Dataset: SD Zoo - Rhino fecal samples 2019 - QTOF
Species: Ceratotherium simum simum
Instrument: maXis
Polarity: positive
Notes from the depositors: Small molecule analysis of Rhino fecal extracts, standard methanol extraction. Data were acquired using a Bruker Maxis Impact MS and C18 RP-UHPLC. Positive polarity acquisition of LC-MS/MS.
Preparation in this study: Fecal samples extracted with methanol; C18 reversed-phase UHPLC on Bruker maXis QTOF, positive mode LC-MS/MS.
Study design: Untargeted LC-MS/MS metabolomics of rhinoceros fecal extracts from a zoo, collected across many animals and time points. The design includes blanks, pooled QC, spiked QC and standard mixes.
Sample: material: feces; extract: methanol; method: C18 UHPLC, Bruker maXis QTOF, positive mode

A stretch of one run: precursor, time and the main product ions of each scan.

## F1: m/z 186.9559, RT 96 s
(89.0364, 12)
(116.0484, 45)
(118.9414, 5)
(144.0426, 37)
(162.0535, 100)

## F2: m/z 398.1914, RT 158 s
(102.0540, 5)
(110.0699, 12)
(189.0911, 5)
(316.1680, 13)
(317.1510, 8)
(318.1840, 5)
(319.1665, 9)
(334.1754, 31)
(335.1792, 5)
(352.1870, 100)
(353.1751, 10)
(398.1891, 42)

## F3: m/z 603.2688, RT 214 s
(227.0584, 22)
(245.0694, 40)
(263.0798, 54)
(264.0829, 5)
(415.1638, 100)
(416.1667, 22)
(417.1687, 4)
(433.1733, 6)

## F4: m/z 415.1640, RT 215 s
(171.0320, 6)
(209.0467, 17)
(227.0584, 71)
(245.0689, 100)
(246.0717, 7)
(263.0797, 74)
(264.0827, 9)
(415.1652, 7)

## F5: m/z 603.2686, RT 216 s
(227.0589, 29)
(228.0566, 6)
(245.0692, 36)
(263.0806, 54)
(264.0841, 13)
(281.0923, 7)
(345.1181, 4)
(413.1248, 6)
(415.1638, 100)
(416.1197, 5)
(416.1657, 27)
(417.1680, 6)
(433.1786, 6)

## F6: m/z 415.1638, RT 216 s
(125.0958, 6)
(181.0847, 7)
(204.1039, 7)
(209.0482, 39)
(227.0585, 58)
(228.0585, 6)
(231.0752, 8)
(245.0698, 100)
(246.0727, 7)
(263.0798, 92)
(264.0833, 12)
(271.0651, 6)
(281.0885, 9)
(284.1122, 7)
(413.2503, 12)

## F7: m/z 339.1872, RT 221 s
(124.0746, 7)
(136.0749, 40)
(164.0699, 100)
(165.0472, 5)
(165.0723, 10)
(182.0795, 13)

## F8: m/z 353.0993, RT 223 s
(221.0953, 13)
(225.0894, 35)
(226.0928, 10)
(231.0302, 9)
(231.0806, 9)
(249.0415, 12)
(249.0918, 17)
(250.0975, 9)
(253.0877, 13)
(267.0551, 13)
(267.1024, 29)
(268.1029, 17)
(271.0955, 10)
(295.0980, 12)
(325.0737, 23)
(343.0860, 10)
(344.0939, 10)
(353.0989, 100)

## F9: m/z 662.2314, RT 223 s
(267.1011, 21)
(295.0960, 100)
(296.0996, 19)
(313.1066, 11)

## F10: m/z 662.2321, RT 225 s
(249.0902, 5)
(267.1009, 21)
(295.0961, 100)
(296.0997, 21)
(313.1083, 9)

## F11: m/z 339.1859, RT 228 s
(100.0737, 5)
(124.0742, 4)
(126.0892, 4)
(136.0748, 31)
(164.0697, 100)
(165.0736, 6)
(182.0796, 15)

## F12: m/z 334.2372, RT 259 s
(81.0686, 3)
(121.0621, 3)
(134.0586, 3)
(137.0936, 3)
(159.1188, 3)
(161.0927, 3)
(162.0876, 5)
(190.1241, 8)
(201.0928, 2)
(204.1358, 3)
(272.2015, 17)
(273.2064, 3)
(290.2131, 6)
(334.2390, 100)

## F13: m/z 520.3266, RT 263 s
(81.0696, 2)
(137.0567, 3)
(173.0959, 2)
(201.1250, 2)
(207.0650, 2)
(234.1153, 3)
(260.1026, 2)
(289.1545, 2)
(309.1050, 2)
(384.2556, 2)
(386.2658, 2)
(402.2585, 3)
(420.2722, 4)
(517.2482, 4)
(517.3118, 3)
(517.3570, 2)
(518.2330, 2)
(520.3265, 100)

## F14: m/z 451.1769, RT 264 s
(107.0480, 19)
(121.0618, 5)
(133.0637, 100)
(134.0674, 10)
(136.0607, 8)
(145.0638, 36)
(147.0803, 7)
(171.0791, 19)
(187.0779, 5)
(239.1061, 8)
(240.1072, 6)
(241.0869, 7)
(265.1210, 11)
(275.1088, 12)
(301.1217, 8)
(319.1345, 6)
(413.1707, 6)
(415.1532, 11)

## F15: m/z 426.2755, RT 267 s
(122.0976, 11)
(123.0783, 7)
(123.1157, 10)
(126.0898, 11)
(149.0935, 6)
(159.1131, 6)
(198.1434, 8)
(226.1472, 6)
(237.1083, 12)
(272.1465, 12)
(300.1828, 11)
(301.1909, 100)
(302.1942, 33)
(312.2184, 7)
(385.1972, 6)
(424.2749, 6)
(424.3083, 8)
(426.2775, 57)

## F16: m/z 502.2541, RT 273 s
(123.0391, 8)
(137.0588, 7)
(161.1323, 10)
(166.0474, 11)
(181.0839, 9)
(187.1478, 6)
(285.1375, 7)
(317.1487, 10)
(328.1290, 6)
(331.1621, 26)
(345.1437, 100)
(346.1495, 18)
(363.1602, 7)
(408.1869, 7)
(419.2381, 6)
(467.1975, 10)
(482.2211, 5)
(500.3581, 8)

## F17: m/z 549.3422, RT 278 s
(137.0606, 5)
(299.1752, 46)
(300.1831, 100)
(301.1848, 28)
(424.2552, 14)
(425.2648, 21)
(426.2740, 10)
(547.3572, 7)
(549.3457, 37)

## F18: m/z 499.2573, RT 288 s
(251.0950, 7)
(269.1049, 46)
(270.1081, 8)
(287.1164, 64)
(288.1212, 9)
(305.1269, 100)
(306.1290, 15)
(307.1337, 4)
(323.1362, 7)
(386.2759, 6)
(497.2788, 4)
(499.2569, 9)

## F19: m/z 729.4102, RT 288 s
(269.1054, 8)
(287.1177, 8)
(305.1291, 42)
(306.1324, 8)
(323.1388, 6)
(497.2350, 5)
(499.2116, 9)
(499.2574, 100)
(500.2646, 24)
(501.2649, 6)
(727.4369, 5)

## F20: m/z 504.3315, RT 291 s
(107.0827, 2)
(121.0985, 3)
(133.1029, 4)
(137.1331, 2)
(145.1019, 4)
(149.0957, 3)
(157.0994, 3)
(161.1288, 3)
(173.1324, 3)
(197.0781, 3)
(265.1388, 2)
(314.0943, 2)
(386.2680, 7)
(387.2802, 3)
(404.2764, 8)
(501.2558, 2)
(502.3120, 5)
(504.3314, 100)

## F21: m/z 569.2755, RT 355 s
(95.0476, 7)
(171.1128, 6)
(237.1066, 11)
(309.1373, 10)
(319.1851, 6)
(323.1576, 7)
(335.2191, 6)
(371.1747, 6)
(523.2582, 7)
(551.2867, 6)
(551.3282, 6)
(567.2686, 8)
(569.2748, 100)

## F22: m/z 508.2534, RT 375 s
(81.0674, 6)
(137.0534, 5)
(163.0738, 6)
(177.0884, 6)
(296.1507, 7)
(364.1980, 8)
(385.1880, 8)
(389.2232, 6)
(391.6939, 12)
(427.2264, 8)
(434.2362, 7)
(448.2251, 12)
(448.7302, 6)
(462.2522, 11)
(476.2551, 100)
(476.7534, 71)
(477.2563, 20)
(508.2484, 8)

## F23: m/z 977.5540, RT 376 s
(211.1440, 20)
(261.1274, 24)
(358.2142, 56)
(359.2155, 19)
(360.1942, 29)
(408.1972, 14)
(471.2957, 13)
(473.2783, 13)
(618.3328, 30)
(620.3450, 17)
(731.4165, 33)
(732.4213, 18)
(830.4872, 40)
(831.4854, 25)
(864.4719, 14)
(878.4887, 14)
(949.5587, 16)
(977.5572, 100)

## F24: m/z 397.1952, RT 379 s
(83.0851, 5)
(123.0409, 10)
(157.1017, 6)
(179.1053, 5)
(193.0877, 6)
(223.0958, 10)
(397.1997, 100)

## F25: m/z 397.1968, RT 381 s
(81.0690, 5)
(179.0670, 5)
(209.0742, 6)
(223.0871, 5)
(237.1128, 6)
(253.1061, 6)
(357.1417, 7)
(379.3109, 5)
(397.1996, 100)

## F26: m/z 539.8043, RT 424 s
(123.0440, 7)
(183.1103, 5)
(237.1087, 8)
(279.1177, 5)
(282.1238, 5)
(283.2821, 5)
(345.2392, 8)
(363.1923, 6)
(409.7285, 7)
(412.7298, 8)
(413.2248, 8)
(419.7384, 7)
(469.2609, 7)
(469.7739, 6)
(525.8144, 12)
(526.3144, 11)
(537.2620, 5)
(539.8021, 100)

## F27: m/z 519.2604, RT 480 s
(125.0611, 3)
(137.0612, 3)
(179.0738, 3)
(181.0829, 5)
(195.1009, 3)
(197.0793, 5)
(251.0446, 3)
(307.1114, 5)
(363.1757, 8)
(364.1819, 3)
(419.2275, 3)
(462.2389, 3)
(517.2593, 5)
(517.3264, 3)
(517.3748, 4)
(519.2604, 100)

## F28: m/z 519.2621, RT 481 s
(123.0429, 4)
(128.9529, 3)
(197.0754, 6)
(251.0457, 4)
(252.1395, 3)
(293.1761, 4)
(307.1107, 7)
(363.1683, 9)
(364.1796, 5)
(448.2268, 8)
(449.2779, 7)
(462.2480, 14)
(493.2630, 8)
(494.2675, 6)
(517.2674, 4)
(517.3883, 6)
(519.2621, 100)

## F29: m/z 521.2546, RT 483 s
(249.1475, 2)
(433.1923, 2)
(448.2278, 1)
(449.2712, 3)
(462.2386, 4)
(463.2398, 2)
(493.2598, 2)
(494.2733, 1)
(519.2623, 32)
(521.2551, 100)

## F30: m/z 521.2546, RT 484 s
(235.0904, 2)
(363.1886, 2)
(433.2000, 3)
(449.2621, 6)
(462.2414, 8)
(463.2461, 3)
(479.2410, 2)
(493.2623, 7)
(506.2162, 3)
(519.2597, 40)
(519.3585, 3)
(521.2544, 100)
